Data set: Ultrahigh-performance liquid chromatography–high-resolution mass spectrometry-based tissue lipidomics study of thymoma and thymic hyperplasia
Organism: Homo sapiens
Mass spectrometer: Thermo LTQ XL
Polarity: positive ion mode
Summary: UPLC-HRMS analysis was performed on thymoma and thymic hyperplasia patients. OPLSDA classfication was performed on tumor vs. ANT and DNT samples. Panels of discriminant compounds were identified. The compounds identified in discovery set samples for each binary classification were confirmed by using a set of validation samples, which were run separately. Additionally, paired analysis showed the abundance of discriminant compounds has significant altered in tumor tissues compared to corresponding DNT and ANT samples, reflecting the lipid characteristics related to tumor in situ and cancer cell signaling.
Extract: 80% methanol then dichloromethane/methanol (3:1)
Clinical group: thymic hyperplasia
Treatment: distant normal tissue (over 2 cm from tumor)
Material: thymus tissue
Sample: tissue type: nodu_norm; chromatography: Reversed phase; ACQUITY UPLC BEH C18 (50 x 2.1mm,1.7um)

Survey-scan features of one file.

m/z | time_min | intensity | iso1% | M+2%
121.122 | 8.79 | 2.1e5 | - | -
102.127 | 8.82 | 5.6e5 | - | -
177.034 | 8.82 | 1.1e5 | - | -
132.102 | 8.82 | 9.1e4 | - | -
718.539 | 8.85 | 8.8e4 | 35 | 6
768.557 | 8.92 | 4.8e5 | 38 | 5
118.086 | 8.94 | 9.6e4 | - | -
132.102 | 8.97 | 8.4e4 | - | -
102.127 | 9.00 | 5.9e5 | - | -
102.127 | 9.06 | 6.4e5 | - | -
102.127 | 9.19 | 6.4e5 | - | -
718.576 | 9.23 | 1.7e5 | 27 | 5
102.127 | 9.26 | 6.0e5 | - | -
121.122 | 9.28 | 1.8e5 | - | -
102.127 | 9.30 | 6.5e5 | - | -
132.102 | 9.31 | 9.3e4 | - | -
684.205 | 9.33 | 9.0e5 | 64 | 47
121.122 | 9.33 | 1.9e5 | - | -
118.086 | 9.33 | 1.0e5 | - | -
752.559 | 9.33 | 7.6e4 | 35 | 8
522.597 | 9.33 | 6.3e4 | 26 | -
744.590 | 9.36 | 2.1e5 | 35 | 5
744.557 | 9.40 | 4.8e5 | 38 | 5
812.618 | 9.40 | 1.8e5 | 33 | 7
118.086 | 9.40 | 1.0e5 | - | -
790.559 | 9.52 | 5.3e4 | - | -
102.127 | 9.53 | 6.5e5 | - | -
118.086 | 9.57 | 1.0e5 | - | -
186.044 | 9.65 | 9.6e4 | - | -
167.013 | 9.65 | 8.5e4 | - | -
720.590 | 9.67 | 7.5e4 | 29 | -
102.127 | 9.72 | 6.8e5 | - | -
102.127 | 9.76 | 6.8e5 | - | -
746.606 | 9.78 | 8.2e4 | 36 | -
177.034 | 9.81 | 1.1e5 | - | -
102.127 | 9.90 | 6.6e5 | - | -
770.607 | 9.90 | 1.6e5 | 32 | 4
118.086 | 9.92 | 1.1e5 | - | -
102.127 | 9.93 | 6.7e5 | - | -
121.122 | 9.95 | 1.8e5 | - | -
138.055 | 9.97 | 6.8e4 | - | -
123.055 | 9.98 | 4.8e4 | - | -
121.122 | 10.00 | 1.9e5 | - | -
118.086 | 10.02 | 1.0e5 | - | -
186.044 | 10.02 | 9.3e4 | - | -
752.561 | 10.09 | 7.5e5 | 45 | 6
702.545 | 10.09 | 3.2e5 | 31 | 4
167.013 | 10.16 | 8.5e4 | - | -
102.127 | 10.19 | 5.9e5 | - | -
102.127 | 10.24 | 6.4e5 | - | -
177.034 | 10.26 | 1.1e5 | - | -
638.572 | 10.35 | 1.7e5 | 28 | -
610.541 | 10.37 | 5.2e5 | 35 | 4
102.127 | 10.38 | 6.6e5 | - | -
132.102 | 10.42 | 9.3e4 | - | -
102.127 | 10.49 | 6.5e5 | - | -
636.557 | 10.49 | 3.4e5 | 34 | -
118.086 | 10.49 | 1.0e5 | - | -
167.013 | 10.49 | 8.6e4 | - | -
664.587 | 10.50 | 8.0e4 | 29 | 6
102.127 | 10.56 | 6.3e5 | - | -
121.122 | 10.59 | 1.9e5 | - | -
728.561 | 10.64 | 8.5e5 | 43 | 6
102.127 | 10.73 | 6.5e5 | - | -
762.602 | 10.73 | 2.9e5 | 29 | 5
759.639 | 10.80 | 3.2e5 | 36 | 5
177.034 | 10.83 | 1.1e5 | 4 | -
177.034 | 10.88 | 1.1e5 | 4 | -
102.127 | 10.92 | 6.5e5 | - | -
811.669 | 10.94 | 1.4e5 | 32 | -
788.619 | 10.95 | 1.1e6 | 46 | 7
121.122 | 10.95 | 2.0e5 | - | -
102.127 | 10.97 | 6.2e5 | - | -
785.654 | 11.02 | 1.4e5 | 31 | 7
102.127 | 11.04 | 6.5e5 | - | -
118.086 | 11.04 | 1.0e5 | - | -
102.127 | 11.11 | 6.6e5 | - | -
102.127 | 11.19 | 6.7e5 | - | -
480.514 | 11.23 | 2.9e5 | 29 | 2
121.122 | 11.23 | 1.6e5 | - | -
167.013 | 11.25 | 8.8e4 | - | -
121.122 | 11.26 | 1.9e5 | - | -
102.127 | 11.28 | 6.8e5 | - | -
118.086 | 11.35 | 9.9e4 | - | -
132.102 | 11.35 | 8.6e4 | - | -
177.034 | 11.44 | 1.1e5 | - | -
186.044 | 11.44 | 1.0e5 | - | -
102.127 | 11.46 | 7.0e5 | - | -
102.127 | 11.56 | 6.5e5 | - | -
121.122 | 11.56 | 1.8e5 | - | -
118.086 | 11.58 | 1.0e5 | - | -
102.127 | 11.60 | 6.9e5 | - | -
132.102 | 11.60 | 9.1e4 | - | -
102.127 | 11.68 | 6.7e5 | - | -
746.571 | 11.68 | 2.4e5 | 28 | 4
167.013 | 11.70 | 8.6e4 | - | -
121.122 | 11.72 | 1.9e5 | - | -
102.127 | 11.75 | 6.9e5 | - | -
102.127 | 11.79 | 6.9e5 | - | -
102.127 | 11.84 | 6.8e5 | - | -
121.122 | 11.84 | 1.9e5 | - | -
102.127 | 11.86 | 7.0e5 | - | -
132.102 | 11.88 | 7.5e4 | - | -
102.127 | 11.91 | 7.5e5 | - | -
177.034 | 11.91 | 1.1e5 | - | -
174.160 | 11.91 | 1.1e5 | - | -
118.086 | 11.91 | 1.1e5 | - | -
102.127 | 11.96 | 7.0e5 | - | -
116.143 | 12.00 | 5.2e4 | - | -
123.055 | 12.03 | 4.8e4 | - | -
186.044 | 12.05 | 9.6e4 | - | -
167.013 | 12.05 | 8.7e4 | - | -
171.149 | 12.05 | 8.0e4 | - | -
102.127 | 12.07 | 7.5e5 | - | -
118.086 | 12.07 | 1.1e5 | - | -
102.127 | 12.09 | 7.1e5 | - | -
102.127 | 12.12 | 6.8e5 | - | -
121.122 | 12.12 | 2.0e5 | - | -
758.224 | 12.26 | 2.4e5 | 61 | 37
118.086 | 12.28 | 9.8e4 | - | -
102.127 | 12.32 | 7.0e5 | - | -
102.127 | 12.40 | 6.9e5 | - | -
121.122 | 12.40 | 1.9e5 | - | -
177.034 | 12.40 | 1.1e5 | - | -
102.127 | 12.44 | 7.0e5 | - | -
102.127 | 12.51 | 6.7e5 | - | -
174.160 | 12.51 | 9.8e4 | - | -
177.034 | 12.53 | 1.1e5 | - | -
102.127 | 12.56 | 7.0e5 | - | -
121.122 | 12.69 | 2.1e5 | - | -
118.086 | 12.71 | 1.0e5 | - | -
132.102 | 12.71 | 8.0e4 | - | -
102.127 | 12.79 | 6.8e5 | - | -
102.127 | 12.83 | 7.0e5 | - | -
612.556 | 12.92 | 6.9e4 | 27 | 4
102.127 | 13.01 | 7.0e5 | - | -
102.127 | 13.11 | 7.1e5 | - | -
167.013 | 13.22 | 8.7e4 | - | -
102.127 | 13.25 | 6.7e5 | - | -
730.575 | 13.25 | 1.1e5 | 32 | 5
102.127 | 13.27 | 6.7e5 | - | -
118.086 | 13.29 | 1.0e5 | - | -
121.122 | 13.36 | 1.9e5 | - | -
186.044 | 13.36 | 9.9e4 | 3 | -
102.127 | 13.38 | 7.1e5 | - | -
174.160 | 13.38 | 1.1e5 | - | -
167.013 | 13.46 | 8.5e4 | - | -
102.127 | 13.50 | 7.0e5 | - | -
177.034 | 13.52 | 1.1e5 | - | -
118.086 | 13.52 | 9.9e4 | - | -
102.127 | 13.55 | 6.9e5 | - | -
102.127 | 13.61 | 6.9e5 | - | -
121.122 | 13.75 | 2.0e5 | - | -
132.102 | 13.75 | 8.7e4 | - | -
813.687 | 13.80 | 1.0e6 | 52 | 8
121.122 | 13.80 | 1.9e5 | - | -
102.127 | 13.82 | 6.7e5 | - | -
787.672 | 13.97 | 1.7e6 | 51 | 10
646.614 | 13.97 | 1.0e5 | 35 | 6
102.127 | 13.98 | 6.9e5 | - | -
430.409 | 13.98 | 4.8e5 | 8 | -
620.598 | 14.05 | 1.3e5 | 30 | 5
102.127 | 14.07 | 7.2e5 | - | -
121.122 | 14.08 | 3.4e5 | - | -
422.303 | 14.08 | 5.7e4 | - | -
121.122 | 14.18 | 3.9e5 | - | -
118.086 | 14.18 | 1.1e5 | 4 | -
508.545 | 14.22 | 6.4e5 | 33 | 3
121.122 | 14.30 | 3.6e5 | - | -
186.044 | 14.33 | 1.0e5 | - | -
102.127 | 14.35 | 7.4e5 | - | -
132.102 | 14.42 | 1.1e5 | - | -
121.122 | 14.43 | 4.2e5 | - | -
832.241 | 14.43 | 1.9e5 | 54 | 38
118.086 | 14.43 | 1.2e5 | - | -
103.111 | 14.47 | 8.1e4 | - | -
801.687 | 14.52 | 5.2e5 | 38 | 6
121.122 | 14.53 | 4.6e5 | - | -
118.086 | 14.55 | 1.2e5 | - | -
121.122 | 14.57 | 4.4e5 | - | -
102.127 | 14.58 | 7.0e5 | - | -
132.102 | 14.60 | 1.2e5 | - | -
189.102 | 14.60 | 4.9e4 | - | -
102.127 | 14.62 | 8.0e5 | - | -
174.160 | 14.62 | 1.1e5 | - | -
121.122 | 14.67 | 4.9e5 | - | -
632.634 | 14.67 | 6.3e4 | 41 | 7
121.122 | 14.70 | 4.9e5 | - | -
606.619 | 14.72 | 2.4e5 | 25 | 3
708.512 | 14.72 | 1.3e5 | - | -
103.111 | 14.72 | 1.0e5 | - | -
177.034 | 14.73 | 1.5e5 | - | -
170.066 | 14.73 | 5.3e4 | - | -
102.127 | 14.75 | 7.8e5 | - | -
102.127 | 14.77 | 7.5e5 | - | -
118.086 | 14.78 | 1.3e5 | - | -
680.481 | 14.78 | 1.0e5 | - | -
102.127 | 14.80 | 7.7e5 | - | -
622.614 | 14.83 | 2.3e5 | 28 | 3
815.703 | 14.85 | 2.3e6 | 52 | 9
